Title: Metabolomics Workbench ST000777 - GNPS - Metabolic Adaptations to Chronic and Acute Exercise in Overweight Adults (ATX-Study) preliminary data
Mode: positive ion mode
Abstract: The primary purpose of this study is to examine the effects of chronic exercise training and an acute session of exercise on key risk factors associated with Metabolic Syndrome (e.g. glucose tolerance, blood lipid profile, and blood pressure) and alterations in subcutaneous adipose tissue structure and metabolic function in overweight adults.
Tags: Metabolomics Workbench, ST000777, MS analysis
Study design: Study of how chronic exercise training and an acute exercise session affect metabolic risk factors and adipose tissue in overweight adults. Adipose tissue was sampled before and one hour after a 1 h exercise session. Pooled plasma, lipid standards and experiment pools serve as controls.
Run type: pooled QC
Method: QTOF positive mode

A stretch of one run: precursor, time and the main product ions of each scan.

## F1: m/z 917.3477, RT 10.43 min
**major [>15%]** 612.8870 613.8933 917.3483
**minor [<15%]** 611.8808 614.8965

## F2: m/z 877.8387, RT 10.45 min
**major [>15%]** 577.5182 578.5225 603.5337 604.5378
**minor [<15%]** 575.5002 576.5070 579.5262 580.5322 860.7725

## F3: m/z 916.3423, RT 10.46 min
**major [>15%]** 611.8815 612.8849 613.8893 916.3380
**minor [<15%]** 577.5293 592.5363 599.4967 599.5161 601.5183 602.5206 603.5364 605.5498 610.8718 614.8917 615.5358 615.8945 616.5234 618.5472 627.5447 635.6475 651.6650 865.7646 883.7737 898.8117 900.8028

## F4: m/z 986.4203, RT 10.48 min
**major [>15%]** 102.1286 103.1316
**minor [<15%]** 88.1110 88.1174 116.1499

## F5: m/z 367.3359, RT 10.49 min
**major [>15%]** 159.1161 280.1013 367.3413
**minor [<15%]** 81.0693 88.1111 115.0523 127.0820 135.1169 161.1289 173.1361 185.1299 186.9906 205.1937 217.1917 279.0905

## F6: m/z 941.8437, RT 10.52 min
**major [>15%]** 856.7347 941.8311
**minor [<15%]** 59.0659 88.1122 354.3022 369.3467 577.5219 592.5499 593.5616 599.5143 617.5290 619.5729 627.5284 628.5372 641.5496 642.5806 643.5663 644.5639 644.5945 654.5607 859.7443 881.7302 883.7723 924.7990 924.8232 924.8533

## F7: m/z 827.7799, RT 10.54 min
**major [>15%]** 551.5052 552.5076 553.5101 554.5138
**minor [<15%]** 523.4651 524.4812 525.4771 526.4874 580.5443 581.5497 582.5387 582.5633

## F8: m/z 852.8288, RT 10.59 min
**major [>15%]** 551.5015 552.5079 553.5107 577.5195 578.5233 579.5273
**minor [<15%]** 550.4918 580.5399 581.5438 606.5588 607.5590 835.7725

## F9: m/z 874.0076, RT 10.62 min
**major [>15%]** 575.5012 576.5045 591.5284 599.5034 600.5048 602.5236 786.6035 856.7568
**minor [<15%]** 263.2287 339.2924 552.5162 573.4527 573.4793 574.4937 574.5669 574.6008 575.5372 577.5214 577.5429 578.5050 578.5303 578.5415 603.5422 856.7179 856.8799 864.5446 871.0037

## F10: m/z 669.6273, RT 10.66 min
**major [>15%]** 369.3538 370.3552 371.3596 372.3640 669.6287
**minor [<15%]** 147.1172 148.1190 161.1315 175.1487 176.1505 204.1861 235.2350 243.2100 244.2153 260.2405 288.2757

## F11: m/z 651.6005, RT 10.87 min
**major [>15%]** 301.2961 363.3270 369.3520 563.4035
**minor [<15%]** 81.0715 121.1033 159.1156 177.1590 179.1720 215.1854 217.1953 219.2114 375.3351 485.4452

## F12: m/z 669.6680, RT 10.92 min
**major [>15%]** 369.3525 370.3558
**minor [<15%]** 147.1161 161.1331 243.2114

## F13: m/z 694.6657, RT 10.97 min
**major [>15%]** 369.3516 579.5334
**minor [<15%]** 397.3834

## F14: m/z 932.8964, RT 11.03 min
**major [>15%]** 603.5359 605.5508 631.5673 633.5827 659.5977
**minor [<15%]** 575.5050 577.5190 635.5982 661.6151 915.8409

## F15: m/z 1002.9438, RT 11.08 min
**major [>15%]** 1002.9421
**minor [<15%]** 88.0752 88.1137 719.5927 943.8144 999.7413

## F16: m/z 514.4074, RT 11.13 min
**major [>15%]** 88.1117 116.1406

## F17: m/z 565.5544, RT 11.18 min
**major [>15%]** 565.5568
**minor [<15%]** 71.0890 478.2841

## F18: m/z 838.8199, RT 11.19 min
**major [>15%]** 184.0738 398.3886 537.5186 565.5355 565.5542 655.6002 655.6281 752.7408 761.5015 773.5305 778.6267 779.6143 780.5494 791.5527 825.8044 825.8381 838.8241
**minor [<15%]** 185.0824 521.2477 565.5768 621.6344 726.6949 761.5428 765.7252 773.5728 778.6007 778.6503 791.5838 821.5948 821.8194

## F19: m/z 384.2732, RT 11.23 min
**major [>15%]** 227.1265 255.1258 384.2776
**minor [<15%]** 57.0793 73.0317 88.1151 102.1315 121.0647 165.0950 222.9196 288.9395 310.2015 323.9628 324.0207

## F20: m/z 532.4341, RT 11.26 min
**major [>15%]** 143.0151 277.2120 515.3607 515.4152 532.4346
**minor [<15%]** 55.0196 57.0718 89.0129 89.0635 121.0657 133.0848 233.1892 247.1306 253.1453 277.2271 329.2139 347.2253 403.2212 403.2423

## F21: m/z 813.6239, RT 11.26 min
**major [>15%]** 184.0732 813.6284
**minor [<15%]** 86.0957 185.0726 369.3542 370.3640 408.1934 753.4728 753.5917

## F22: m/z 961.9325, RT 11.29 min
**major [>15%]** 576.5076 603.5356 604.5390 660.5997 661.6140 662.6185 663.6294 664.6332 688.6333
**minor [<15%]** 575.5043 632.5716 659.5992 687.6282 690.6481 944.8746

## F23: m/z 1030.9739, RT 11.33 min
**major [>15%]** 1030.9691
**minor [<15%]** 59.0631 88.1132 821.4530 821.5035 935.5574 945.8256 970.8504 1027.5258

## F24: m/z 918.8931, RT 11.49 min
**major [>15%]** 619.6057 621.6247 645.6168 647.6267 673.6733 853.8630 918.8849
**minor [<15%]** 151.1467 369.3502 575.4916 575.5187 599.5049 603.5426 617.5801 619.5912 619.6269 621.6925 645.5621 645.6597 780.7569 836.6920 901.8843

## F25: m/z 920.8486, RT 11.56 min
**major [>15%]** 623.5753 920.8383
**minor [<15%]** 243.2115 367.3331 369.3572 621.5749 647.5638 647.5864 647.6273 649.5913 835.6610 860.6082

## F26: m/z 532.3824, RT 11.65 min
**major [>15%]** 329.2081 515.3672 515.4137
**minor [<15%]** 55.0169

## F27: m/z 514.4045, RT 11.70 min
**major [>15%]** 88.1133 514.4094
**minor [<15%]** 102.1249 185.1121 327.1984 328.1936 394.1407 413.2704

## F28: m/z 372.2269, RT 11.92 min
**major [>15%]** 327.1989 355.1105 355.1984 372.2256
**minor [<15%]** 88.1151 89.0607 102.1283 107.9651 133.0845 177.1150 208.9599 223.9846 311.9377 311.9792 336.8926

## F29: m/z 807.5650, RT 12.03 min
**major [>15%]** 807.5732
**minor [<15%]** 184.0719 624.5030 722.4595 722.4822 744.4344 744.4643

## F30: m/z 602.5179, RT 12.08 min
**major [>15%]** 88.1132 212.1174 416.2578 417.2675 525.2300 602.5190
**minor [<15%]** 89.0628 537.2518 555.2709 585.3973

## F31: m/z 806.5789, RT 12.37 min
**major [>15%]** 721.4769 743.4581 806.5696
**minor [<15%]** 184.0746 414.2720 415.2695 451.2235 623.4992 623.5254 747.4918 747.5145

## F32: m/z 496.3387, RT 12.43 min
**major [>15%]** 184.0715 414.2729 496.3440
**minor [<15%]** 102.1314

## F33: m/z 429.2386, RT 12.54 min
**major [>15%]** 429.2410
**minor [<15%]** 88.1136 98.9782 98.9853 102.1281 103.1310 128.9553 155.9632 165.0915 236.9362 239.9766 258.9969 272.1624 283.9149 308.9649 309.9493 325.0022 341.0007 342.9334 343.9352 346.9585 368.9422 368.9609 368.9726 368.9875 371.1714 376.9297 384.9647

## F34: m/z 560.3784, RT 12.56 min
**major [>15%]** 477.0135 560.3793
**minor [<15%]** 88.1131 209.1200 231.9863 233.1839 277.2141 291.9964 317.9783 380.1219 397.3211 403.2299 434.9626 448.1314 500.0087 500.1570 504.1897 525.8785

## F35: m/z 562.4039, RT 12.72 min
**major [>15%]** 88.1135 562.4047
**minor [<15%]** 132.1413 184.0690 419.2335 454.2925 482.3953 502.2145 545.1323

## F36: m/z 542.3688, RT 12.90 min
**major [>15%]** 88.1163 507.3327
**minor [<15%]** 225.0031

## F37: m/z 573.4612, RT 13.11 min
**major [>15%]** 573.4626
**minor [<15%]** 59.0634 415.2726 437.2094 453.1779 513.2363

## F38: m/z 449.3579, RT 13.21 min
**major [>15%]** 59.0626
**minor [<15%]** 102.1243 202.9664 379.9120 389.0406

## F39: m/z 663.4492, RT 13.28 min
**major [>15%]** 495.2680 551.3300 663.4555
**minor [<15%]** 88.1133 327.0823 562.4063 576.4210 607.3970 607.4172

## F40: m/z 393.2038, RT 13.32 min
**major [>15%]** 149.0235 150.0263 151.0274 169.0399 255.9044 272.9383 280.1653 281.1700 287.8935 297.9187 315.9250 332.9532 333.0232
**minor [<15%]** 71.0888 72.0929 113.1333 114.1379 167.0340 168.0392 263.1630 296.9185 315.0106 332.9099 333.0017 349.0125 358.9411 376.2644
